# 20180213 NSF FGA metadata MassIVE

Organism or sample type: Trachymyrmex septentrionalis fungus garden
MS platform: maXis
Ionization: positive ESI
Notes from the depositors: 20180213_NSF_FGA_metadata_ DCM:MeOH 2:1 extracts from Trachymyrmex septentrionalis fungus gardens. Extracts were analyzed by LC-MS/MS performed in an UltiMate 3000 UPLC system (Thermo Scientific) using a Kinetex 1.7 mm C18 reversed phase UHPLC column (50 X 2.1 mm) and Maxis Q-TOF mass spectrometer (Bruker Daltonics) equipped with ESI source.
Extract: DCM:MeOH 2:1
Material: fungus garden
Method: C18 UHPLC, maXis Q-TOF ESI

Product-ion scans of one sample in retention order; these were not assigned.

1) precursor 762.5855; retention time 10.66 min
strong (>30%): 606.4765 762.5935
medium (5-30%): 101.0766 117.9581 180.1071 189.1278 193.0823 207.1258 208.1310 217.1196 270.1109 275.1572 280.1477 288.1245 288.1649 289.1326 336.2259 346.1986 362.1831 373.1477 380.2049 392.2687 396.2692 426.2127 448.3340 464.2650 492.3361 494.3540 522.2233 539.3310 604.5035 607.4674 627.4640 650.4628 651.4670 741.5406

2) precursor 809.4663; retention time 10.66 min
strong (>30%): 809.4613
medium (5-30%): 158.9642 167.9932 186.9943 201.1117 219.1715 233.0858 249.0466 251.1200 291.1068 315.1802 318.1279 412.6870 491.3400 530.9644 558.0569 586.8237 599.2830 622.0240 639.4214 671.3230 671.3561 671.4260 672.4114 686.4255 725.3552 752.9836 757.0616 767.0257 805.3970 805.8777 806.3607 807.1984 807.4384 807.5408

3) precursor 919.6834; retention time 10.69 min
strong (>30%): 919.6817
medium (5-30%): 272.9679 300.0912 748.2897 916.6984 917.6470
weak (<5%): 182.0437 185.0821 226.9496 261.1164 293.0889 311.1125 313.1319 315.1591 336.9911 413.3312 421.1949 457.2407 463.2899 560.3130 588.3876 623.0074 655.2263 712.9758 736.0389 741.0038 747.4998 781.1545 835.6076 880.9557 890.0952 916.1849 917.4285 917.5018 917.5815 918.1757

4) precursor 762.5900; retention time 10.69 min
strong (>30%): 762.5917
medium (5-30%): 146.0571 158.9644 175.1106 216.1574 233.1562 260.1237 289.1084 308.1563 337.2241 346.1981 382.1895 382.2075 392.2808 408.1986 419.2379 428.2484 432.3363 494.3473 495.3485 520.2115 599.4114 604.4576 606.4716 650.4614 651.4585 652.4688 706.1412 759.5643
weak (<5%): 288.1310 334.1336 336.2250 426.2096 446.2502 464.2667 605.4723

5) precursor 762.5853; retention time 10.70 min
strong (>30%): 762.5901
medium (5-30%): 129.9859 141.0733 191.0725 199.1122 207.1451 226.9513 257.0453 274.1778 280.1536 281.1541 307.1475 336.2092 344.1855 365.2079 382.2202 390.2742 392.2783 393.2823 408.1946 418.2558 448.3513 478.3643 494.3483 538.3429 583.3415 604.4684 605.4863 606.4742 607.4605 650.4550 651.4803 652.4773 758.5901 760.4995 760.5637

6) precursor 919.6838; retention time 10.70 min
strong (>30%): 919.6822
medium (5-30%): 113.0420 175.9834 293.1018 293.1708 307.2614 308.2724 311.1089 312.1043 353.3372 469.2083 484.3028 497.3543 504.2482 645.4438 781.6017 886.2261 915.6301 916.1896 917.7459
weak (<5%): 231.1038 275.0833 391.2750 441.0815 494.2274 504.7906 659.2894 661.5057 685.4483 729.5287 737.0044 783.5147 797.5810 875.0287 917.3173 917.5863

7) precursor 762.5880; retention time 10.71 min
strong (>30%): 650.4588 762.5820
medium (5-30%): 101.0730 216.1367 229.1196 240.1598 242.1173 244.1346 288.1013 288.1425 306.1100 318.2059 335.1250 336.2082 354.1316 362.1992 362.2269 382.2243 418.2554 438.2924 482.2827 492.3315 493.3296 494.3515 520.3433 530.3869 538.3343 539.3263 576.4001 604.4514 605.4677 606.4818 624.5275 651.4684 678.3030 758.8543

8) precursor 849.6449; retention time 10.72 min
strong (>30%): 849.6419
medium (5-30%): 221.0849 223.0587 226.9485 232.1208 243.9368 251.9191 260.9643 342.0142 475.3793 628.4341 665.3221 699.0098 744.0144 781.5305 787.4803 795.3303 847.6331
weak (<5%): 568.9982 713.1625 846.6211

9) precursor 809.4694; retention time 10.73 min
strong (>30%): 809.4636
medium (5-30%): 188.0712 191.1877 267.0776 299.1378 301.1387 373.1729 537.2394 563.0005 628.4754 639.0848 672.6200 739.3767 771.1736 807.5238
weak (<5%): 287.1502 389.1457 423.0511 507.9367 511.4030 534.9183 573.2964 580.2159 612.5815 665.3554 684.5788 723.0100 739.2879 784.4258 797.2637 805.5497 805.6382 806.5362 806.5931 807.1450 807.7759

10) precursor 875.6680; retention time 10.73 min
strong (>30%): 106.9509 140.0646 189.1241 214.1332 290.2675 423.2413 447.8831 500.9568 546.8220 589.7921 595.4059 665.0018 670.3092 681.9339 683.4153 710.4731 741.0627 741.4981 766.9300 809.4516 809.4864 845.1021 864.5400 871.6844 872.2156 872.4054 873.0502 873.1475 873.2347 873.6225
medium (5-30%): 760.4791 871.0846 873.3116

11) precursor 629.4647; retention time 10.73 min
strong (>30%): 489.3089 572.3777 629.4713
medium (5-30%): 111.0051 111.0941 168.9842 219.1702 243.0948 267.0881 274.0821 277.1045 280.0723 290.9673 295.0918 295.1720 299.0629 319.0536 327.0766 334.0897 349.1672 355.0694 355.0901 362.2634 477.2111 490.3220 491.3117 512.2743 515.9792 545.3378 573.3659 577.7531 585.3853 602.8822 607.3959 626.9127 627.4590

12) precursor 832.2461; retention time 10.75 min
strong (>30%): 167.0578 299.0631 355.0677 415.0449
medium (5-30%): 102.9994 149.0457 221.0834 226.0456 227.0424 239.1030 265.0733 281.0583 282.7628 285.0170 300.0259 301.0585 313.1944 341.0129 343.0231 356.0815 358.9868 373.0679 400.9865 415.9351 418.0381 469.3473 476.0280 491.0536 502.3080 536.0046 546.9988 547.3117 684.6075 829.0622 829.6371 830.1689

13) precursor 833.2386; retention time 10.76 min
strong (>30%): 239.0954 299.0564 355.0706 831.6060
medium (5-30%): 149.0471 167.0527 168.0620 218.9744 221.0824 225.0383 226.0439 282.0554 283.0779 286.0381 295.0953 300.0570 356.0675 357.0600 359.0396 379.2143 417.0302 429.2732 431.0804 495.0123 529.9102 538.1084 577.4757 579.3546 606.3931 630.5136 664.2608 732.9020 788.5118 800.0724 808.2278 830.6104

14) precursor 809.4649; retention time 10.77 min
strong (>30%): 809.4653
medium (5-30%): 805.6214 806.6273
weak (<5%): 139.0831 175.0297 187.0881 221.0853 256.9531 319.1390 359.1315 395.2069 409.1588 435.0967 467.9240 482.2395 485.3126 528.4627 531.0013 564.9713 571.1805 584.2778 643.3031 680.3948 682.2744 718.4962 737.3669 739.0098 740.4397 743.0062 743.5453 752.9691 756.5164 796.9859 806.5509 807.0473 807.6094

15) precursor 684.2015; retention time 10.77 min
strong (>30%): 167.0507 225.0398 341.0150 355.0684 359.0199 429.0812
medium (5-30%): 147.0673 173.1326 207.0314 208.0284 221.0871 223.0829 226.0411 239.0927 240.0947 247.0069 257.1376 266.9971 281.0506 283.0294 285.0043 286.0040 342.0107 356.0637 357.0649 360.0285 361.0139 361.0598 400.9852 401.9834 425.1541 430.0849 431.0843 474.9142 681.2618 682.2672

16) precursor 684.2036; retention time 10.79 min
strong (>30%): 149.0404 225.0406 239.0889 341.0149 342.0166 355.0699 359.0252 429.0894 431.0913
medium (5-30%): 147.0609 150.0507 167.0536 168.0531 207.0303 221.0833 222.0862 223.0558 240.0966 266.9988 268.9830 281.0546 282.0498 285.0044 295.1079 299.0580 300.0600 343.0092 356.0821 357.0637 360.0327 361.0235 400.9875 402.9701 415.0397 418.9921 515.3133

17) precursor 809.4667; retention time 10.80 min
strong (>30%): 809.4705
medium (5-30%): 805.6118 806.6231
weak (<5%): 110.9773 118.0716 184.8853 209.0805 226.9489 230.0816 231.1015 328.1647 348.9276 352.0400 363.1968 369.0070 377.0170 388.9974 402.9788 403.9864 475.3118 488.9931 497.2191 499.1940 558.2805 583.0015 605.3887 621.0531 647.5643 653.3719 675.3832 676.5834 699.4673 713.3652 806.9626 807.5688 807.6306

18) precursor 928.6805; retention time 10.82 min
strong (>30%): 928.6894
medium (5-30%): 102.0695 168.9970 240.0974 270.9918 317.1103 337.1543 344.1346 363.1510 380.1722 392.2776 397.9932 421.1975 437.2647 511.0198 521.2473 552.0409 563.2208 585.0512 633.0291 639.2181 641.2130 655.2174 718.2905 755.6765 795.3136 823.0629 830.9356 862.9674 870.6672 873.6694 883.0343 890.9916 915.4453 925.0013 927.1578

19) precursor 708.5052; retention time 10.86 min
strong (>30%): 706.1456 706.4746
medium (5-30%): 115.9597 133.9756 163.1168 173.0769 205.0517 207.1230 217.9969 226.9448 246.0941 433.3941 436.9565 461.2378 495.2600 496.2665 525.2465 526.1611 551.3221 551.3631 552.3452 563.3161 574.9660 582.4957 609.4081 637.3774 639.4893 663.4557 664.4877 665.4501 667.0986 667.5836 686.1266 704.4696 705.4762 706.8040

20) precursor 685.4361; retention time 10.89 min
strong (>30%): 685.4345
medium (5-30%): 123.1133 133.9713 139.1121 156.9483 175.0314 176.0162 191.1437 216.9181 222.9766 239.0597 277.1489 301.2997 327.2085 327.2789 341.0222 342.0235 359.0285 378.3321 393.0726 429.2397 430.0742 445.2754 505.3512 535.7485 536.1649 597.8927 604.9403 614.3604 620.5216 641.3699 641.9097 643.0203 646.3554 682.2784 683.4410

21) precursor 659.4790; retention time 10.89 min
strong (>30%): 591.5015 592.5001
medium (5-30%): 201.0312 205.0446 292.9661 297.9590 315.2340 356.8987 371.1543 386.9984 398.8326 408.9330 537.5328 570.4775 589.4854 591.3962 591.5639 593.4561 593.4870 595.6799 620.3702 656.5895 657.6053
weak (<5%): 461.4630 611.2061 617.4509 656.4432

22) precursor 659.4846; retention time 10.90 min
strong (>30%): 591.4964
medium (5-30%): 127.1105 173.0827 201.0117 245.2411 259.9676 420.0800 459.2711 592.5001 593.5187 656.5604
weak (<5%): 221.0426 283.9105 407.1796 423.1327 489.4029 551.3325 589.4813 592.3748 622.0339

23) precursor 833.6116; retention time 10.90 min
strong (>30%): 831.6318 833.6138
medium (5-30%): 130.0013 179.1008 221.0763 222.0886 237.1059 249.0728 267.0842 267.1185 269.0857 285.0934 286.1049 334.1438 361.0256 432.2432 584.3069 592.3994 646.4170 649.4742 659.4221 665.4301 709.4536 721.4998 721.5422 771.5779 774.7029 787.4765 831.5034
weak (<5%): 149.0896 252.1049 404.9976 422.1635 645.1355 700.4788 766.1190

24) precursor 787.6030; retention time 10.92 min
strong (>30%): 787.6089
medium (5-30%): 289.1799 717.1438 751.0493 786.0226
weak (<5%): 149.9810 218.9610 227.0827 228.9906 238.9074 417.2073 479.2315 481.3244 483.0164 518.1927 537.5734 551.2936 591.4862 605.5557 613.4446 617.4116 650.4282 718.4957 726.5392 731.5569 742.5848 749.0570 784.1135 784.2064 784.7074 784.8868 785.1015 785.1403 785.5123 785.6177

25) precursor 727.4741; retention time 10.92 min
strong (>30%): 591.4992 592.4995 685.4322
medium (5-30%): 157.9885 161.0629 231.0804 287.1443 315.2214 323.1543 332.0785 423.4213 517.0519 569.4222 593.2992 593.5260 657.5698 661.5690 668.5651 684.2337 685.0493 685.3691 686.4354 688.9940 699.4405 714.3002 723.1571 723.6310 724.7854 725.1501 725.6400
weak (<5%): 423.1421 580.3577 725.8062

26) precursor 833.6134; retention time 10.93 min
strong (>30%): 831.6166 833.6055
medium (5-30%): 149.0397 196.9780 210.0776 221.0772 223.0951 246.1135 249.0735 267.0784 267.7209 317.1079 360.0227 397.2343 424.9757 429.1027 476.5793 478.6659 479.2712 565.0650 579.3535 659.4563 662.4415 663.3138 685.4703 767.1864 771.5927 774.5824 781.6397 802.5106 817.0012 829.5103 829.6185 830.0481 830.7371 831.5135

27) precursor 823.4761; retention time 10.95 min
strong (>30%): 823.4661
medium (5-30%): 192.0170 254.9854 261.0399 322.0592 353.8315 385.7077 414.1779 430.9845 448.2255 481.0125 503.0727 520.2525 526.3793 582.1542 589.5610 655.2328 685.4201 689.5355 695.0942 756.6816 780.3057 781.9901 805.4261 812.2386 820.6774 821.6556
weak (<5%): 318.1367 470.3481 766.4742

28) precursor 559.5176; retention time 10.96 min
strong (>30%): 116.9611 212.0993 217.0501 226.1157 229.0842 283.0634 289.1595 308.1555 319.0529 350.9974 352.2642 353.0206 423.1145 447.1892 455.9511 459.2628 475.2049 500.4047 502.4753 515.1962 532.3409

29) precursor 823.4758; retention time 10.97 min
strong (>30%): 823.4704
medium (5-30%): 221.1450 238.0018 242.2767 243.9970 309.2720 311.1542 314.0756 351.1323 354.9807 374.9212 381.2372 394.3015 409.0952 424.9272 486.9926 518.9563 571.0082 572.1936 589.9713 592.4290 597.0240 597.5101 671.2598 678.9481 685.4419 686.4395 687.3990 718.1479 753.0057 757.1693 786.0142 819.6432 821.0696 821.4722 821.5904

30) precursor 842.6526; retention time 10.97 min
strong (>30%): 842.6441
medium (5-30%): 162.9967 172.9786 182.1927 242.0149 279.0866 306.9024 452.0107 452.9923 488.2748 490.1753 588.5820 635.1256 637.0129 643.4845 661.4703 664.9810 683.0067 707.2800 728.4865 729.4988 730.5161 731.5189 775.6559 831.4105 839.6620 840.6371 840.7576
weak (<5%): 318.1281 397.1101 421.3354 502.9882 582.9951 617.3976 662.4829 736.7360

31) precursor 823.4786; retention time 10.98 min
strong (>30%): 823.4821
medium (5-30%): 181.9361 247.1426 256.9818 263.2263 309.9934 319.1176 502.4102 560.5011 656.9816 670.4930 685.4213 687.5461 688.5363 754.9485 775.9655 803.5345 821.4374
weak (<5%): 281.0044 293.1320 301.2059 409.1792 442.9071 482.9564 511.2025 563.2098 565.4496 588.5713 715.5658 753.5378 759.0673 759.5588 785.5359 819.0651 821.3602 821.6489

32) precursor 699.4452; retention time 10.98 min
strong (>30%): 699.4519
medium (5-30%): 141.0529 158.0705 191.0266 226.9517 267.2576 331.1985 355.0659 371.0961 425.0016 448.4121 452.9631 463.2356 464.9709 470.1711 503.0395 509.4721 533.4937 561.4942 594.9951 619.9828 641.4654 697.0661 697.3254 697.6085
weak (<5%): 175.9918

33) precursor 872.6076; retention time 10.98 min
strong (>30%): 825.0371 871.0390 872.6094
medium (5-30%): 170.0259 226.9377 243.0971 256.2176 260.0825 261.7196 294.9366 316.9868 323.0248 369.2149 382.1664 395.1024 411.1821 422.8784 462.9610 464.2533 489.3299 497.0020 578.9659 614.0372 631.2699 663.4489 676.9541 721.0320 733.3623 771.7072 800.3140 829.0482 853.0217 855.9711 859.1326 870.5698 870.6625

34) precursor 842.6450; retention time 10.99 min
strong (>30%): 842.6382
medium (5-30%): 184.8860 278.1069 502.9668 560.4021 618.4109 629.3724 696.2902 703.5762 728.4492 728.4927 730.5205 731.5380 786.5919 840.6276
weak (<5%): 223.0697 233.9996 240.9606 377.2475 409.1985 476.9964 561.5426 574.4527 605.3622 642.4725 697.4546 698.4468 702.9597 715.5119 729.5003 730.3710 735.5174 755.4528 773.0925 773.5729 797.3484

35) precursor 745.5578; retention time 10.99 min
strong (>30%): 745.5571
medium (5-30%): 633.4328 634.4646 743.5712
weak (<5%): 137.1292 141.0490 194.9960 223.0583 253.0175 341.0713 389.1888 401.0016 437.3268 486.2749 490.4298 502.3541 505.3157 521.2976 543.0193 548.4786 564.3771 591.9229 610.9996 613.9417 618.9691 633.3472 634.4316 634.5549 635.4448 657.2503 681.2300 682.5165 701.4426 707.1601 742.5251 743.2435

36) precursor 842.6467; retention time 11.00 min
strong (>30%): 842.6403
medium (5-30%): 730.5326 840.6293
weak (<5%): 165.1284 190.9682 221.1514 223.0886 290.1317 327.1476 338.1644 351.2113 369.2227 432.0682 478.3154 488.2548 504.2668 506.2527 551.4847 604.4670 619.3733 638.5239 641.4473 669.3286 697.4416 706.6243 728.4995 731.0458 731.5374 732.5146 733.4638 736.6171 770.9880 783.6597 785.6673 840.0623 840.7070

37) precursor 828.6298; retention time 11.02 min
strong (>30%): 391.2880 828.6412
medium (5-30%): 148.0690 171.0210 194.1260 207.0355 222.1590 223.1646 254.1597 256.8939 349.2297 378.2597 386.9895 391.2277 391.3241 392.2874 393.2248 439.2340 451.2769 484.9979 525.3553 543.0699 575.4369 610.4514 634.9474 650.9697 707.1513 712.5052 716.5176 718.0084 771.5802 824.4969 824.5967 825.4940 826.5147 826.6099

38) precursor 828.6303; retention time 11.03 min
strong (>30%): 391.2823 828.6291
medium (5-30%): 194.1259 207.1276 222.1567 280.1612 322.2109 378.2649 392.2760 575.4176 576.4362 716.5021 825.3311
weak (<5%): 111.0360 179.0880 179.1086 186.9904 208.1431 245.0839 250.9917 266.0125 285.0901 349.2305 382.9051 392.2341 393.2523 410.9935 448.2124 589.4378 653.4310 657.2223 765.4233 771.5258 824.4790 825.4589 826.6115

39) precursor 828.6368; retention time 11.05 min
strong (>30%): 391.2752 828.6349
medium (5-30%): 109.0980 170.0715 191.1034 194.1370 207.1358 207.7745 225.1451 226.9495 227.9527 351.1906 392.2810 575.4227 694.0256 697.1232 759.5901 789.5226 808.0415 824.4803 825.4432
weak (<5%): 203.0697 212.1344 222.1552 232.0873 305.9970 322.2292 378.2816 393.2853 481.3282 577.4398 716.5015 718.5077 746.5884 822.8577 825.5260

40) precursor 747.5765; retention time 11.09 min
strong (>30%): 745.5627 747.5743
medium (5-30%): 633.4308 634.4228 635.4487 636.4515 744.5647
weak (<5%): 194.9941 246.0594 260.8905 307.0627 388.3398 409.1853 411.1906 504.3059 505.2921 521.2535 521.3019 522.3064 523.3265 524.3013 525.3313 558.9915 637.4468 659.2687 661.5387 743.5845 745.4703 745.6584
